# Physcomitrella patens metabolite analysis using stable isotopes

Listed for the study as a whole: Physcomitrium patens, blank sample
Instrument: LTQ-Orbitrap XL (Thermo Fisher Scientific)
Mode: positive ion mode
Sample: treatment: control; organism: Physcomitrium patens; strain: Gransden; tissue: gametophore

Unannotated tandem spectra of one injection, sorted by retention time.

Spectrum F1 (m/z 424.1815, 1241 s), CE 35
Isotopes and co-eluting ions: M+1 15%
mz <- c(123.048, 141.140, 207.061, 213.074, 231.071, 248.001, 248.963, 266.252, 267.069, 285.087, 327.021, 335.142, 352.816, 361.168, 363.215, 368.346, 370.130, 370.933, 375.063, 380.453, 382.922, 387.046, 387.814, 388.769, 403.394, 404.852, 405.851, 406.787)
h <- c(1, 13, 1, 2, 8, 2, 32, 1, 1, 2, 2, 6, 26, 1, 1, 1, 6, 33, 1, 1, 1, 3, 6, 100, 2, 2, 6, 6)

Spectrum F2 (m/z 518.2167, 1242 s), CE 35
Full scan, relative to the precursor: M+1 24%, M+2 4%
mz <- c(162.058, 175.165, 179.049, 193.141, 211.041, 286.100, 308.100, 309.183, 389.114, 390.102, 443.151, 500.340)
h <- c(5, 2, 18, 3, 1, 5, 15, 2, 100, 14, 3, 2)

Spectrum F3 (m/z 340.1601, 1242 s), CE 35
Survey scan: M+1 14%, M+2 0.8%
mz <- c(105.092, 127.125, 230.950, 249.128, 266.103, 286.997, 304.142, 304.853, 322.201)
h <- c(4, 4, 35, 12, 2, 20, 16, 100, 2)

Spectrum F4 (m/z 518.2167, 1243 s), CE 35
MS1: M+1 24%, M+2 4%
mz <- c(162.128, 179.077, 193.154, 210.998, 286.167, 308.119, 309.225, 389.125, 390.091, 443.256, 500.146)
h <- c(4, 14, 3, 1, 4, 14, 1, 100, 9, 4, 2)

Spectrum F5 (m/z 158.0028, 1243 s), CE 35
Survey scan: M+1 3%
mz <- c(107.033, 117.049)
h <- c(29, 100)

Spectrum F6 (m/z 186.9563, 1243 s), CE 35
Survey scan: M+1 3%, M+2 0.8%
mz <- c(97.037, 115.007, 124.989, 129.003, 136.018, 141.073, 142.169, 143.037, 145.930, 163.946, 169.089)
h <- c(16, 29, 25, 9, 1, 1, 2, 20, 100, 10, 5)

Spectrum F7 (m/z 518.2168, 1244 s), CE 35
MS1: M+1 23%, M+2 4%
mz <- c(162.017, 179.091, 193.204, 211.001, 233.081, 269.207, 286.127, 308.098, 309.115, 387.187, 389.089, 390.160, 443.335, 500.192)
h <- c(6, 19, 4, 1, 1, 1, 5, 16, 2, 1, 100, 13, 4, 2)

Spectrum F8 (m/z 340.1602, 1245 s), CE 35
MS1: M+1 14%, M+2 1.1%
mz <- c(105.024, 127.079, 231.064, 249.118, 266.122, 280.285, 287.035, 304.240, 304.912, 322.201)
h <- c(5, 4, 31, 11, 1, 2, 23, 19, 100, 2)

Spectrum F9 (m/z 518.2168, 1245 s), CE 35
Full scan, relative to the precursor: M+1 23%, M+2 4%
mz <- c(162.024, 175.208, 179.068, 193.207, 211.134, 286.117, 308.093, 309.146, 389.109, 390.126, 443.159, 500.223)
h <- c(5, 1, 15, 2, 1, 5, 16, 3, 100, 16, 3, 2)

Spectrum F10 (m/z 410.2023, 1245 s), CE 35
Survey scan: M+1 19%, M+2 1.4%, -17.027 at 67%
mz <- c(248.958, 265.039, 338.902, 354.221, 356.419, 357.071, 368.374, 374.087, 374.869, 378.211, 391.243, 392.244, 392.920, 401.295)
h <- c(17, 1, 9, 1, 4, 20, 1, 11, 67, 2, 7, 65, 100, 5)

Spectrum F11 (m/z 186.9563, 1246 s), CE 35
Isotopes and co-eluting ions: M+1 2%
mz <- c(88.077, 97.034, 109.140, 114.949, 125.011, 128.996, 136.036, 142.899, 146.005, 158.971, 163.831, 169.105)
h <- c(3, 15, 1, 27, 25, 9, 2, 23, 100, 1, 8, 4)

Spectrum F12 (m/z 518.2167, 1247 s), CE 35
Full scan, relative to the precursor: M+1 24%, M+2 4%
mz <- c(162.131, 175.130, 179.091, 193.125, 211.006, 286.152, 308.070, 309.223, 389.132, 390.100, 443.167, 500.186, 501.166)
h <- c(6, 1, 19, 3, 2, 5, 16, 2, 100, 13, 5, 2, 1)

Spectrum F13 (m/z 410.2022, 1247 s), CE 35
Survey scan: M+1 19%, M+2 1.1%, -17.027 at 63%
mz <- c(247.179, 248.967, 282.830, 339.125, 355.788, 356.943, 374.808, 379.363, 392.668, 401.124)
h <- c(1, 14, 1, 4, 1, 14, 49, 1, 100, 1)

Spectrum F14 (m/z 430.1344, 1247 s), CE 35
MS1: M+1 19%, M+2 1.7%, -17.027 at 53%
mz <- c(147.192, 164.997, 248.968, 358.905, 376.996, 394.321, 395.030, 411.076, 412.653)
h <- c(3, 1, 1, 4, 15, 18, 100, 1, 86)

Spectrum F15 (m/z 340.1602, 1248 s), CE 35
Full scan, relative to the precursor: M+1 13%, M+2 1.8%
mz <- c(105.065, 126.991, 144.990, 210.215, 218.156, 231.151, 236.160, 248.306, 248.934, 266.143, 279.312, 280.227, 281.332, 286.919, 304.311, 304.968, 321.347, 322.301)
h <- c(4, 5, 2, 3, 1, 30, 1, 5, 14, 2, 1, 5, 1, 22, 28, 100, 2, 5)

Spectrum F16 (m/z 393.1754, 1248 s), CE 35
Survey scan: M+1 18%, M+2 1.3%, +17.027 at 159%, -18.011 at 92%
mz <- c(120.120, 146.146, 147.130, 148.121, 149.142, 150.116, 163.134, 173.200, 174.181, 175.175, 184.222, 192.112, 202.095, 203.057, 209.176, 212.126, 220.012, 229.186, 237.046, 287.115, 305.228, 333.190, 346.263, 347.215, 364.239, 365.312, 374.270, 375.261)
h <- c(4, 53, 6, 6, 3, 4, 7, 13, 100, 9, 4, 19, 20, 2, 6, 11, 14, 4, 12, 8, 4, 3, 12, 4, 26, 5, 7, 4)

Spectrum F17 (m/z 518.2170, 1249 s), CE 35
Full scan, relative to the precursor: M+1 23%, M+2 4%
mz <- c(162.056, 175.186, 179.096, 193.242, 210.998, 233.086, 269.174, 286.102, 308.105, 309.052, 389.127, 390.209, 443.201, 500.145)
h <- c(6, 2, 18, 3, 2, 1, 1, 6, 16, 1, 100, 12, 3, 3)

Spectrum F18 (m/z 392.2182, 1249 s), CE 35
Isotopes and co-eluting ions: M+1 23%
mz <- c(120.103, 124.151, 136.170, 146.106, 148.076, 149.023, 163.128, 167.170, 174.184, 184.151, 190.243, 191.118, 192.139, 202.177, 209.182, 212.121, 219.996, 229.283, 237.128, 279.012, 287.116, 288.113, 305.226, 333.184, 346.287, 360.204, 364.285, 374.278)
h <- c(5, 3, 3, 67, 6, 21, 5, 4, 100, 5, 2, 9, 22, 27, 6, 16, 18, 5, 20, 8, 7, 2, 5, 4, 16, 4, 29, 9)

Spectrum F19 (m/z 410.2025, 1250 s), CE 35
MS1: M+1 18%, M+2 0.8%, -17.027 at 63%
mz <- c(168.205, 185.039, 226.041, 231.225, 247.030, 248.893, 265.001, 282.902, 290.178, 305.935, 321.043, 328.969, 338.891, 346.214, 347.186, 351.374, 356.360, 357.106, 358.691, 364.343, 366.140, 367.056, 374.218, 374.987, 376.381, 388.945, 395.909, 396.774)
h <- c(2, 2, 1, 3, 2, 26, 3, 2, 1, 4, 5, 2, 9, 3, 2, 3, 10, 42, 3, 1, 2, 1, 44, 100, 3, 1, 2, 1)

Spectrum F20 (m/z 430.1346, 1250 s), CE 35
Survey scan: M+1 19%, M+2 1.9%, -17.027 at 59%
mz <- c(147.184, 165.040, 231.192, 248.854, 359.062, 376.966, 393.278, 394.360, 395.008, 412.669)
h <- c(3, 1, 1, 1, 4, 17, 1, 16, 100, 77)

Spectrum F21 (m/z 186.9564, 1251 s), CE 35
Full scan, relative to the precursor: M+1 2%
mz <- c(88.097, 97.077, 115.051, 124.985, 128.975, 136.029, 138.085, 140.973, 142.870, 145.932, 163.935, 169.042)
h <- c(3, 19, 33, 27, 10, 1, 1, 1, 24, 100, 10, 3)

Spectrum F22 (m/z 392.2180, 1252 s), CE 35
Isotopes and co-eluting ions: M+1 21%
mz <- c(120.138, 136.106, 146.093, 147.171, 149.074, 150.149, 163.117, 167.089, 174.073, 175.189, 191.111, 192.132, 202.015, 209.209, 212.120, 219.980, 229.252, 237.182, 260.211, 260.891, 278.868, 280.088, 287.077, 305.141, 346.301, 364.306, 365.260, 374.117)
h <- c(4, 5, 63, 6, 57, 6, 6, 13, 100, 11, 6, 18, 23, 3, 16, 11, 5, 16, 9, 5, 21, 4, 6, 5, 16, 24, 6, 10)

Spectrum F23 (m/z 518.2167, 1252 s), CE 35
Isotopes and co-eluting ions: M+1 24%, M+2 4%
mz <- c(162.040, 179.121, 193.207, 211.095, 233.142, 269.293, 286.244, 308.139, 389.116, 443.395, 500.248)
h <- c(6, 21, 3, 3, 1, 1, 6, 17, 100, 4, 2)

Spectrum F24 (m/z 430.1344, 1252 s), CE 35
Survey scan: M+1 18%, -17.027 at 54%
mz <- c(147.093, 231.066, 248.876, 358.955, 376.456, 377.103, 393.094, 394.212, 394.944, 411.174, 412.076, 412.718)
h <- c(3, 1, 1, 6, 3, 12, 1, 10, 100, 3, 13, 69)

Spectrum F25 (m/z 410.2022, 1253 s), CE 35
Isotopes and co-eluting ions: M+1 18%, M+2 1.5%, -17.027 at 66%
mz <- c(231.124, 249.173, 288.893, 295.319, 321.011, 339.087, 346.222, 351.787, 356.992, 373.984, 374.835, 386.775, 387.698, 388.757, 390.043, 391.304, 392.672, 395.134, 401.371)
h <- c(1, 4, 2, 2, 1, 5, 2, 1, 11, 6, 37, 2, 1, 1, 2, 6, 100, 2, 3)

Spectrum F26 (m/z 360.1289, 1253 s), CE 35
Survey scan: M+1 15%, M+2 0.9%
mz <- c(127.163, 145.141, 189.048, 231.008, 246.904, 248.872, 265.986, 288.915, 300.182, 342.101)
h <- c(3, 7, 1, 17, 1, 100, 42, 2, 2, 1)

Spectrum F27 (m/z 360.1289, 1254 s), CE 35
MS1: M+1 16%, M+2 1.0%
mz <- c(127.070, 144.953, 231.026, 246.754, 248.995, 250.091, 255.217, 265.978, 267.108, 289.007, 300.223, 341.130, 342.311)
h <- c(3, 10, 19, 1, 100, 3, 1, 51, 1, 3, 2, 1, 2)

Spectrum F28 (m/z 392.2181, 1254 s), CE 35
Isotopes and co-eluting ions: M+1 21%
mz <- c(120.141, 146.097, 148.052, 149.021, 150.150, 156.161, 163.122, 167.047, 174.137, 184.129, 192.072, 202.064, 209.139, 212.063, 220.136, 229.159, 237.109, 260.042, 260.732, 278.893, 280.029, 287.186, 305.126, 333.256, 346.313, 364.325, 374.190, 382.828)
h <- c(5, 63, 7, 38, 6, 2, 5, 8, 100, 3, 14, 23, 4, 16, 15, 6, 15, 7, 4, 16, 3, 4, 5, 2, 14, 29, 11, 2)

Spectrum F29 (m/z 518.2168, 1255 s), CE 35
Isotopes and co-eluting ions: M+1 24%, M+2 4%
mz <- c(162.041, 175.142, 179.098, 193.179, 211.009, 269.197, 272.082, 286.202, 308.133, 389.126, 443.363, 499.183, 500.266, 508.439)
h <- c(6, 2, 18, 4, 3, 2, 1, 6, 16, 100, 3, 1, 3, 1)

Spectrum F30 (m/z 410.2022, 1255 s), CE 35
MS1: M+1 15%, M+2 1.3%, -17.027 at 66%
mz <- c(217.220, 220.206, 247.192, 248.937, 264.891, 293.247, 307.132, 319.929, 321.091, 339.088, 356.980, 365.197, 366.169, 369.331, 372.114, 374.430, 375.115, 383.276, 387.798, 391.060, 392.323, 393.013, 400.272, 401.453)
h <- c(3, 1, 1, 7, 1, 1, 3, 1, 5, 10, 26, 3, 1, 1, 2, 23, 37, 2, 1, 10, 100, 71, 4, 5)

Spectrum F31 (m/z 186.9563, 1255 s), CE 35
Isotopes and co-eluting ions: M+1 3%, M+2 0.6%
mz <- c(88.101, 97.065, 115.015, 124.970, 128.986, 135.985, 138.051, 141.083, 142.920, 145.939, 157.938, 159.025, 163.962, 168.064, 169.054)
h <- c(3, 18, 32, 25, 10, 2, 1, 1, 24, 100, 1, 1, 9, 1, 4)

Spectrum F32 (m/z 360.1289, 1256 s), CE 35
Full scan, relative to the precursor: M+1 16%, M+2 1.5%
mz <- c(127.007, 145.005, 230.970, 247.135, 248.894, 249.912, 265.992, 289.107, 300.225, 341.149, 342.245)
h <- c(3, 7, 17, 1, 100, 2, 44, 2, 1, 1, 1)

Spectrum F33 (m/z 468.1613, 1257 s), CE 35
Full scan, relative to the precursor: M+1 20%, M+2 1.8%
mz <- c(320.217, 362.310, 380.239, 382.249, 406.303, 424.174, 450.121)
h <- c(3, 11, 48, 3, 10, 100, 2)

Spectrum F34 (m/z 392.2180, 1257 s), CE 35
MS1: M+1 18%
mz <- c(120.128, 146.181, 148.074, 149.098, 150.135, 163.144, 167.086, 174.168, 183.976, 191.145, 192.173, 202.118, 209.124, 212.067, 220.067, 229.230, 237.031, 260.142, 260.982, 279.009, 279.757, 287.219, 305.248, 333.201, 346.207, 364.281, 374.157, 382.740)
h <- c(5, 56, 5, 75, 21, 5, 15, 100, 5, 6, 16, 26, 5, 14, 11, 6, 17, 9, 8, 20, 10, 8, 8, 4, 17, 38, 12, 4)

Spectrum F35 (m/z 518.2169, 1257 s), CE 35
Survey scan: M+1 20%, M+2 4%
mz <- c(162.111, 175.209, 179.120, 193.179, 210.874, 233.130, 269.218, 286.152, 308.171, 369.416, 370.313, 371.316, 389.111, 443.409, 499.085, 500.198)
h <- c(6, 2, 18, 3, 4, 1, 3, 6, 14, 1, 1, 1, 100, 3, 2, 7)

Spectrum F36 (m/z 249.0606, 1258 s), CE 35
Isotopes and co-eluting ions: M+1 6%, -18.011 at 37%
mz <- c(95.090, 117.129, 120.865, 127.091, 131.131, 142.007, 145.004, 151.089, 171.117, 173.005, 178.174, 189.104, 190.186, 193.203, 198.992, 202.201, 203.204, 207.100, 208.062, 213.136, 217.079, 220.998, 222.984, 226.089, 231.118, 232.910, 233.956, 240.943)
h <- c(3, 2, 2, 30, 4, 2, 29, 3, 10, 15, 3, 3, 1, 6, 1, 2, 16, 4, 9, 5, 5, 5, 3, 2, 100, 6, 2, 2)

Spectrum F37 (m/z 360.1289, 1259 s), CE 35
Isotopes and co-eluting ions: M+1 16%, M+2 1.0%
mz <- c(127.086, 144.992, 189.198, 229.015, 231.097, 244.232, 248.268, 248.977, 250.014, 266.026, 267.088, 289.147, 300.078, 324.725, 341.401, 342.202, 342.918)
h <- c(3, 8, 1, 2, 20, 1, 14, 100, 2, 51, 1, 2, 3, 1, 2, 1, 2)

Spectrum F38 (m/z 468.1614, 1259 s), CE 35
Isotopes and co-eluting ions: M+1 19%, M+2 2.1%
mz <- c(320.214, 338.311, 362.220, 380.234, 382.217, 406.200, 424.216, 450.262)
h <- c(2, 1, 11, 47, 4, 9, 100, 2)

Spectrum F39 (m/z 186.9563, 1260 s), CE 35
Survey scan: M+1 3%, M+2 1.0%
mz <- c(88.117, 97.052, 115.063, 125.003, 129.086, 136.023, 141.109, 143.110, 145.982, 159.182, 163.962, 169.123)
h <- c(3, 16, 29, 22, 7, 2, 2, 19, 100, 1, 10, 4)

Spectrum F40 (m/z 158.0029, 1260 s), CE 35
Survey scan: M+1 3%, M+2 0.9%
mz <- c(107.021, 117.066)
h <- c(30, 100)

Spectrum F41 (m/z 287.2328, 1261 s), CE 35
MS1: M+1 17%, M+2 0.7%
mz <- c(126.168, 130.111, 132.172, 182.160, 186.230, 200.126, 201.097, 210.150, 211.028, 214.986, 228.088, 229.086, 240.029, 241.264, 242.295, 245.229, 246.122, 246.950, 267.012, 268.184, 269.241, 270.263, 272.826, 276.768)
h <- c(14, 44, 100, 74, 4, 98, 9, 3, 2, 1, 32, 3, 2, 50, 10, 1, 2, 2, 1, 6, 3, 2, 2, 2)

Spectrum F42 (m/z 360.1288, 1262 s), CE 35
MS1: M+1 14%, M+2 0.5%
mz <- c(127.124, 144.924, 189.143, 229.171, 231.146, 249.010, 266.084, 289.125, 300.189, 324.978, 342.173, 351.049)
h <- c(6, 10, 2, 2, 24, 100, 56, 3, 6, 1, 3, 2)

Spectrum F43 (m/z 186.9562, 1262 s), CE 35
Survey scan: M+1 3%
mz <- c(97.062, 115.053, 125.046, 129.050, 136.070, 141.016, 142.158, 143.058, 145.940, 163.878, 168.210, 169.113)
h <- c(16, 31, 23, 9, 1, 2, 2, 21, 100, 10, 1, 4)

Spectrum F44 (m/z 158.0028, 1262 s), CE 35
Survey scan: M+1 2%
mz <- c(107.017, 114.084, 117.014)
h <- c(27, 1, 100)

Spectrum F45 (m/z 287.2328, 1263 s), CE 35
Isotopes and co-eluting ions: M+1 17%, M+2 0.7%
mz <- c(112.146, 114.143, 126.153, 130.109, 132.076, 157.931, 182.153, 183.204, 200.102, 201.104, 210.048, 228.152, 229.172, 241.238, 242.252)
h <- c(6, 1, 11, 39, 99, 1, 67, 10, 100, 18, 4, 32, 7, 38, 9)

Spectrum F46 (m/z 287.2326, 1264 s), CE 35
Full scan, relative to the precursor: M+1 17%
mz <- c(130.109, 132.102, 157.921, 158.916, 172.122, 182.155, 183.232, 185.975, 200.096, 201.137, 210.075, 228.172, 229.236, 241.305)
h <- c(44, 100, 2, 1, 3, 71, 2, 2, 94, 16, 5, 28, 7, 50)

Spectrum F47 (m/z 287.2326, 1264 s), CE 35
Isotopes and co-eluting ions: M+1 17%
mz <- c(86.124, 130.050, 132.057, 182.154, 183.123, 200.122, 201.212, 209.929, 228.226, 229.238, 241.261, 242.250)
h <- c(60, 41, 94, 54, 16, 100, 20, 3, 25, 8, 33, 10)

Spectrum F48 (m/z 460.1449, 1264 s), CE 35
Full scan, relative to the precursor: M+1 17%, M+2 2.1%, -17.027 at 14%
mz <- c(145.182, 177.024, 195.079, 211.150, 218.940, 241.155, 248.773, 261.164, 285.121, 303.171, 320.999, 370.941, 389.031, 406.815, 423.721, 424.893, 441.661, 442.686, 450.379, 451.271)
h <- c(2, 27, 5, 2, 2, 4, 2, 1, 4, 3, 1, 1, 4, 15, 6, 100, 7, 18, 2, 1)

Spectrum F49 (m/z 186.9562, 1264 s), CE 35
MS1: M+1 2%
mz <- c(97.036, 114.982, 124.986, 128.996, 136.040, 138.075, 142.999, 145.964, 163.934, 169.146)
h <- c(17, 31, 23, 10, 2, 1, 21, 100, 9, 4)

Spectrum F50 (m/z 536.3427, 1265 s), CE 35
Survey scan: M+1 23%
mz <- c(450.403, 492.428)
h <- c(32, 100)

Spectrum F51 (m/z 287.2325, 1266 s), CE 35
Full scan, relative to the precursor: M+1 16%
mz <- c(87.106, 112.127, 126.076, 130.148, 132.158, 182.133, 183.175, 186.136, 200.080, 201.257, 210.155, 228.111, 229.142, 241.239)
h <- c(3, 4, 11, 33, 100, 58, 6, 2, 97, 11, 3, 24, 4, 41)
